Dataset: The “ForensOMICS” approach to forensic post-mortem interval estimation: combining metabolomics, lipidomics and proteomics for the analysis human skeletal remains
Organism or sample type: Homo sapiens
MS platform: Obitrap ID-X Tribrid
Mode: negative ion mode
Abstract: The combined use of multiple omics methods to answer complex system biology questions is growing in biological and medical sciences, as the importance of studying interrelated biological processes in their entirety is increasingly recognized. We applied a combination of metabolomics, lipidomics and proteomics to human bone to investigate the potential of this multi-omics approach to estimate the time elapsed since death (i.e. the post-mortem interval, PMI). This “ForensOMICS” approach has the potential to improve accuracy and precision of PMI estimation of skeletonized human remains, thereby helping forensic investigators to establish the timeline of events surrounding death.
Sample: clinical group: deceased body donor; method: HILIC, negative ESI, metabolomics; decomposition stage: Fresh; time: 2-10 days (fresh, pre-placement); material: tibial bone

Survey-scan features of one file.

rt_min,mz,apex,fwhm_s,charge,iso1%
2.84,979.666,6.6e4,10,-,-
2.84,1009.671,6.6e4,14,-,-
2.84,806.623,6.3e4,11,-,-
2.84,482.358,6.1e4,4,-,-
2.84,377.299,6.1e4,11,-,-
2.84,861.567,5.8e4,30,-,-
2.84,567.410,5.7e4,4,-,-
2.84,494.150,5.6e4,13,-,-
2.84,534.354,5.5e4,5,-,-
2.84,842.566,5.5e4,10,-,-
2.84,423.143,5.2e4,5,-,-
2.84,1055.713,5.1e4,8,-,-
2.84,471.378,5.0e4,4,-,-
2.84,614.426,5.0e4,4,-,-
2.84,603.406,4.9e4,4,-,-
2.84,1015.667,4.9e4,8,-,-
2.84,883.648,4.8e4,9,-,-
2.84,882.634,4.6e4,9,-,-
2.84,883.568,4.5e4,6,-,-
2.84,686.427,4.4e4,7,-,-
2.84,377.243,4.3e4,5,-,-
2.85,852.588,2.1e5,10,-,-
2.85,669.492,2.1e5,9,-,-
2.85,379.278,1.6e5,10,-,-
2.85,691.476,1.2e5,15,-,-
2.85,731.440,1.1e5,13,-,-
2.85,439.282,1.1e5,8,-,-
2.85,767.491,1.1e5,8,1,75
2.85,823.553,1.0e5,8,-,-
2.85,867.578,1.0e5,9,-,-
2.85,875.583,8.2e4,7,1,63
2.85,877.561,7.0e4,13,-,-
2.85,618.351,7.0e4,13,-,-
2.85,1025.667,6.8e4,12,-,-
2.85,715.531,6.7e4,7,-,-
2.85,725.518,6.6e4,9,1,67
2.85,397.087,5.9e4,10,-,-
2.85,685.559,5.7e4,5,-,-
2.85,785.500,4.9e4,11,-,-
2.85,1069.696,4.4e4,8,-,-
2.85,790.553,4.3e4,4,-,-
2.85,477.156,4.3e4,3,-,-
2.85,771.558,4.2e4,8,-,-
2.86,723.465,1.1e5,11,-,-
2.86,727.607,9.6e4,4,1,61
2.86,467.301,7.9e4,7,-,-
2.86,375.256,4.1e4,12,-,-
2.87,1038.711,1.0e5,11,-,-
2.87,895.648,8.6e4,12,1,60
2.87,756.452,4.5e4,12,-,-
2.87,384.873,4.4e4,10,-,-
2.88,847.590,2.2e5,33,-,-
2.88,569.334,2.1e5,11,-,-
2.88,368.245,1.8e5,8,-,-
2.88,705.492,1.3e5,12,-,-
2.88,1021.713,1.2e5,12,1,51
2.88,590.279,1.2e5,5,-,-
2.88,691.534,1.1e5,9,-,-
2.88,618.383,1.1e5,10,-,-
2.88,1053.701,1.1e5,10,-,-
2.88,527.288,1.0e5,11,-,-
2.88,753.474,9.6e4,9,-,-
2.88,617.381,9.5e4,8,-,-
2.88,379.177,9.1e4,6,-,-
2.88,874.585,8.1e4,5,-,-
2.88,814.601,7.7e4,6,-,-
2.88,479.336,7.0e4,10,-,-
2.88,1052.689,6.9e4,15,-,-
2.88,1005.683,6.7e4,16,-,-
2.88,739.460,6.7e4,12,-,-
2.88,783.485,6.6e4,14,1,80
2.88,721.449,6.3e4,11,-,-
2.88,765.475,6.2e4,12,-,-
2.88,898.587,6.1e4,7,-,-
2.88,747.465,6.1e4,12,-,-
2.88,758.469,5.9e4,12,-,-
2.88,687.425,5.4e4,10,-,-
2.88,572.343,5.4e4,13,-,-
2.88,713.440,5.2e4,9,-,-
2.88,777.512,4.7e4,11,-,-
2.88,925.658,4.7e4,8,-,-
2.88,769.506,4.2e4,12,-,-
2.88,547.179,4.0e4,5,-,-
2.89,659.400,2.4e5,16,1,46
2.89,905.594,2.3e5,6,1,59
2.89,570.398,1.9e5,9,1,35
2.89,673.445,1.7e5,9,1,67
2.89,744.489,1.7e5,12,1,46
2.89,716.457,1.6e5,8,-,-
2.89,822.577,1.6e5,9,-,-
2.89,477.321,1.5e5,7,1,36
2.89,644.399,1.4e5,5,-,-
2.89,559.383,1.4e5,11,-,-
2.89,718.473,1.4e5,10,1,50
2.89,689.437,1.2e5,6,1,54
2.89,724.463,1.0e5,27,-,-
2.89,483.326,8.3e4,10,-,-
2.89,873.576,8.1e4,3,-,-
2.89,560.370,8.0e4,3,-,-
2.89,1027.679,7.5e4,12,1,70
2.89,671.429,7.2e4,13,1,55
2.89,900.602,6.6e4,5,-,-
2.89,740.458,6.2e4,16,-,-
2.89,647.427,6.2e4,11,-,-
2.89,670.495,6.1e4,11,-,-
2.89,1010.675,5.6e4,11,-,-
2.89,1012.691,5.4e4,5,-,-
2.89,903.579,5.4e4,10,1,89
2.89,1104.969,5.1e4,3,-,-
2.89,548.295,4.9e4,5,-,-
2.89,1050.672,4.5e4,14,-,-
2.89,1008.658,4.4e4,5,-,-
2.89,922.589,4.3e4,9,-,-
2.89,639.410,4.2e4,7,-,-
2.89,755.449,4.1e4,15,-,-
2.89,1041.662,4.0e4,5,-,-
2.90,717.469,1.7e5,10,-,-
2.90,859.588,1.3e5,11,1,67
2.90,715.453,1.2e5,8,-,-
2.90,698.448,1.0e5,20,-,-
2.90,587.388,9.8e4,6,-,-
2.90,739.533,9.3e4,12,1,56
2.90,683.420,8.0e4,14,-,-
2.90,482.331,7.9e4,10,-,-
2.90,545.367,7.3e4,10,-,-
2.90,537.320,6.5e4,9,-,-
2.90,793.543,6.3e4,12,-,-
2.90,885.588,6.2e4,12,-,-
2.90,897.583,6.0e4,4,-,-
2.90,549.354,5.8e4,8,-,-
2.90,784.563,5.7e4,6,-,-
2.90,586.357,5.5e4,12,-,-
2.90,691.448,5.3e4,4,-,-
2.90,390.890,4.7e4,21,-,-
2.90,688.425,4.4e4,12,-,-
2.90,760.483,4.3e4,4,-,-
2.90,591.461,4.2e4,12,-,-
2.90,797.537,4.2e4,8,-,-
2.91,580.383,7.2e4,8,-,-
2.91,714.442,6.6e4,12,-,-
2.91,750.518,5.4e4,7,-,-
2.91,650.366,5.0e4,5,-,-
2.91,449.159,4.3e4,5,-,-
2.91,782.466,4.1e4,6,-,-
2.92,360.266,1.9e5,5,1,30
2.92,742.474,1.2e5,12,-,-
2.92,567.086,6.3e4,5,1,57
2.93,509.328,6.3e4,5,-,-
2.93,571.382,5.5e4,6,-,-
2.93,387.285,5.4e4,3,-,-
2.93,682.495,5.3e4,23,-,-
2.93,541.372,4.8e4,7,-,-
2.93,1026.669,4.7e4,7,-,-
2.93,366.086,3.9e4,27,-,-
2.94,457.326,9.4e4,9,-,-
2.94,576.373,8.4e4,9,-,-
2.94,799.464,8.3e4,7,1,68
2.94,477.357,7.5e4,6,-,-
2.94,496.373,5.1e4,5,-,-
2.94,813.442,4.2e4,6,-,-
2.95,602.391,8.3e4,17,-,-
2.95,474.316,4.8e4,6,-,-
2.95,921.664,4.2e4,9,-,-
2.95,841.473,4.2e4,6,1,66
2.96,797.448,7.1e4,6,-,-
2.96,441.356,4.2e4,8,-,-
2.97,681.490,1.5e5,15,-,-
2.97,825.479,1.0e5,7,1,65
2.97,823.463,6.8e4,10,-,-
2.98,387.201,4.5e4,4,-,-
2.99,645.128,9.1e4,6,1,49
2.99,387.095,4.4e4,6,-,-
2.99,779.490,4.4e4,10,-,-
2.99,795.433,4.3e4,14,1,66
2.99,552.364,7.3e4,6,-,-
2.99,824.467,5.2e4,9,-,-
2.99,839.458,4.5e4,7,-,-
3.00,699.375,4.1e4,6,-,-
3.01,585.398,1.6e5,12,1,38
3.01,672.147,5.2e4,5,-,-
3.02,537.378,4.8e4,11,-,-
3.03,821.449,5.4e4,19,1,50
3.03,467.335,4.3e4,7,-,-
3.04,583.382,7.8e4,6,-,-
3.04,575.370,6.4e4,14,-,-
3.04,375.273,4.3e4,6,-,-
3.04,370.158,4.0e4,10,-,-
3.05,391.260,9.4e4,9,-,-
3.05,611.413,5.8e4,14,-,-
3.05,673.487,4.4e4,11,-,-
3.06,553.409,6.2e4,10,1,34
3.07,416.282,9.6e4,28,-,-
3.07,368.290,6.1e4,7,-,-
3.07,761.518,5.1e4,13,1,43
3.08,464.312,2.2e5,6,1,26
3.08,369.172,4.8e4,5,-,-
3.08,723.375,4.5e4,13,1,68
3.08,813.568,4.1e4,16,1,59
3.08,693.545,4.0e4,3,-,-
3.09,626.389,6.4e4,6,-,-
3.09,887.583,3.9e4,14,-,-
3.10,792.568,1.9e5,13,-,-
3.10,401.289,1.1e5,10,1,29
3.10,865.637,1.0e5,7,-,-
3.10,609.398,9.5e4,9,1,35
3.11,719.562,7.0e4,3,-,-
3.12,837.568,5.4e4,16,-,-
3.12,699.502,5.3e4,10,-,-
3.14,873.606,1.7e5,15,1,55
3.14,369.299,8.4e4,6,-,-
3.14,493.334,6.7e4,5,1,31
3.14,452.372,5.5e4,5,-,-
3.14,465.338,4.5e4,9,-,-
3.14,613.429,4.4e4,14,-,-
3.14,599.414,4.1e4,11,-,-
3.15,789.549,1.4e5,25,-,-
3.15,848.593,1.2e5,32,-,-
3.15,839.584,7.4e4,19,-,-
3.15,533.364,5.9e4,9,1,38
3.15,977.596,4.5e4,6,1,71
3.16,517.373,4.5e4,7,-,-
3.17,457.330,4.9e4,6,-,-
3.17,517.298,4.0e4,11,-,-
3.18,781.580,1.5e5,15,-,-
3.18,856.613,7.3e4,7,-,-
3.19,827.585,1.1e5,8,-,-
3.19,385.294,8.9e4,4,-,-
3.19,772.374,7.3e4,22,-,-
3.19,530.368,6.1e4,26,-,-
3.19,998.717,5.0e4,9,-,-
3.20,543.388,1.2e5,7,1,38
3.20,1055.717,7.3e4,35,-,-
3.20,560.382,4.1e4,15,-,-
3.20,445.258,1.2e5,21,1,20
3.20,537.320,8.2e4,7,1,44
3.20,782.584,5.8e4,25,-,-
3.20,882.630,5.5e4,8,-,-
3.20,511.362,5.0e4,8,-,-
3.20,573.362,4.3e4,6,-,-
3.20,726.385,4.1e4,13,-,-
3.21,719.507,5.8e4,17,-,-
3.22,832.599,1.4e5,38,-,-
3.22,816.568,7.5e4,11,-,-
3.22,559.344,7.3e4,22,1,45
3.24,857.611,1.5e5,19,-,-
3.24,730.328,6.5e4,24,-,-
3.25,745.520,6.1e4,24,-,-
3.25,773.376,5.0e4,23,1,61
3.25,412.121,4.4e4,21,-,-
3.26,442.352,9.2e4,5,1,33
3.26,790.553,6.4e4,21,-,-
3.26,465.356,5.1e4,11,-,-
3.26,567.461,4.3e4,11,-,-
3.27,521.383,1.1e5,7,1,46
3.27,523.362,9.1e4,11,1,32
3.27,513.334,5.2e4,8,-,-
3.27,540.353,3.9e4,7,-,-
3.29,521.325,6.2e4,9,-,-
3.29,756.526,4.5e4,17,-,-
3.29,830.581,4.4e4,10,-,-
3.30,815.564,1.1e5,13,-,-
3.30,871.610,8.1e4,7,-,-
3.30,507.349,7.0e4,7,-,-
3.30,723.502,6.3e4,13,-,-
3.31,796.599,1.7e5,11,-,-
3.31,843.488,5.2e4,9,1,66
3.32,808.599,1.7e5,35,-,-
3.33,593.476,1.1e5,13,1,49
3.33,752.531,7.2e4,3,-,-
3.33,799.464,6.3e4,11,-,-
3.33,841.473,5.4e4,5,-,-
3.33,726.516,5.0e4,15,-,-
3.34,720.487,1.6e5,7,1,60
3.34,564.388,8.9e4,3,-,-
3.34,888.603,6.6e4,7,-,-
3.34,930.613,5.3e4,14,-,-
3.35,861.605,1.7e5,19,-,-
3.35,746.504,1.5e5,10,1,41
3.35,700.463,1.3e5,11,-,-
3.35,439.352,1.2e5,9,-,-
3.35,1009.675,1.1e5,10,-,-
3.35,693.466,1.0e5,6,-,-
3.35,1022.717,9.8e4,11,-,-
3.35,808.562,7.9e4,10,-,-
3.35,716.456,7.5e4,11,-,-
3.35,1028.686,6.9e4,13,-,-
3.35,689.437,5.6e4,6,-,-
3.35,797.605,5.2e4,8,-,-
3.35,1069.693,5.1e4,4,1,62
3.35,659.465,4.9e4,21,-,-
3.35,1005.723,4.8e4,5,-,-
3.35,672.431,4.1e4,3,-,-
3.36,544.311,1.7e5,7,-,-
3.36,1037.708,1.5e5,21,1,73
3.36,772.484,1.1e5,13,-,-
3.36,990.692,7.8e4,11,-,-
3.36,1043.679,6.7e4,6,-,-
3.36,1026.674,5.4e4,17,-,-
3.36,813.603,4.9e4,31,-,-
3.36,596.391,4.2e4,3,-,-
3.37,755.490,2.0e5,6,1,54
3.37,719.481,1.6e5,8,-,-
3.37,1011.688,1.1e5,15,1,81
3.37,1053.702,1.0e5,18,1,85
3.37,735.502,9.9e4,17,-,-
3.37,648.368,8.5e4,18,1,66
3.37,897.626,7.9e4,6,1,73
3.37,402.161,7.9e4,5,-,-
3.37,911.603,6.3e4,14,-,-
3.37,939.634,6.0e4,7,1,71
3.37,907.610,6.0e4,11,-,-
3.37,692.455,5.9e4,8,-,-
3.37,422.111,5.6e4,9,-,-
3.37,749.518,5.6e4,8,-,-
3.37,985.667,5.5e4,10,-,-
3.37,931.615,4.5e4,5,-,-
3.37,655.439,4.5e4,9,-,-
3.37,927.598,4.1e4,14,-,-
3.37,871.569,4.1e4,11,-,-
3.38,697.523,2.3e5,7,1,50
3.38,765.549,1.8e5,23,-,-
3.38,1019.698,1.5e5,16,1,69
3.38,381.193,1.5e5,6,-,-
3.38,707.507,1.3e5,27,1,51
3.38,777.549,1.2e5,16,-,-
3.38,691.534,9.7e4,8,1,47
3.38,380.270,9.2e4,8,-,-
3.38,520.908,9.1e4,31,-,-
3.38,882.596,8.6e4,13,-,-
3.38,451.175,6.2e4,6,-,-
3.38,431.191,5.9e4,8,-,-
3.38,840.587,5.8e4,5,-,-
3.38,797.501,5.8e4,16,1,78
3.38,739.497,5.7e4,14,-,-
3.38,841.598,5.6e4,13,-,-
3.38,937.620,5.6e4,5,-,-
3.38,469.127,5.5e4,11,-,-
3.38,734.526,5.2e4,19,-,-
3.38,941.650,5.0e4,10,-,-
3.38,881.634,5.0e4,13,-,-
3.38,955.627,4.4e4,6,-,-
3.38,730.573,4.0e4,6,-,-
3.39,763.643,1.6e5,5,1,42
3.39,452.921,1.6e5,12,-,-
3.39,378.916,1.5e5,54,-,-
3.39,592.295,1.2e5,5,1,38
3.39,439.281,1.1e5,7,1,40
3.39,989.690,1.0e5,43,-,-
3.39,912.605,9.4e4,7,1,81
3.39,466.301,9.3e4,7,-,-
3.39,895.611,8.8e4,8,1,74
3.39,468.313,8.8e4,5,-,-
3.39,887.589,8.6e4,6,-,-
3.39,411.268,7.7e4,6,-,-
3.39,869.595,7.7e4,7,-,-
3.39,617.182,7.1e4,4,-,-
3.39,994.684,6.4e4,12,-,-
3.39,729.623,6.3e4,5,1,58
3.39,925.767,6.1e4,3,-,-
3.39,929.605,5.2e4,6,-,-
3.39,885.587,5.0e4,10,-,-
3.39,404.289,4.5e4,6,-,-
3.39,370.159,4.2e4,11,-,-
3.39,508.348,2.4e5,8,-,-
3.39,680.475,1.8e5,6,-,-
3.39,384.933,1.8e5,8,-,-
3.39,699.461,1.7e5,9,-,-
3.39,691.452,1.5e5,8,-,-
3.39,862.609,1.5e5,15,-,-
3.39,1021.714,1.5e5,14,-,-
3.39,963.673,9.4e4,19,1,60
3.39,1027.682,8.4e4,15,-,-
3.39,921.626,8.4e4,7,1,47
3.39,447.346,8.3e4,6,-,-
3.39,740.602,7.8e4,6,-,-
3.39,752.495,7.6e4,10,-,-
3.39,545.314,6.9e4,6,-,-
3.39,741.473,6.5e4,4,-,-
3.39,751.496,6.5e4,21,-,-
3.39,438.287,6.0e4,9,-,-
3.39,951.782,6.0e4,5,-,-
3.39,559.302,5.8e4,6,-,-
3.39,561.300,5.7e4,9,-,-
3.39,619.386,5.6e4,6,-,-
3.39,397.087,5.5e4,4,-,-
3.39,749.480,5.4e4,9,-,-
3.39,722.487,5.2e4,9,-,-
3.39,641.105,5.1e4,5,-,-
3.39,671.428,5.0e4,5,-,-
3.39,736.505,5.0e4,12,-,-
3.39,773.485,5.0e4,16,-,-
3.39,499.354,4.7e4,4,-,-
3.39,872.571,4.5e4,11,-,-
3.39,549.195,4.5e4,6,-,-
3.39,740.458,4.0e4,9,-,-
3.40,831.596,2.4e5,41,-,-
3.40,717.468,2.3e5,10,-,-
3.40,718.472,2.1e5,9,-,-
3.40,726.479,1.8e5,10,-,-
3.40,846.612,1.5e5,15,-,-
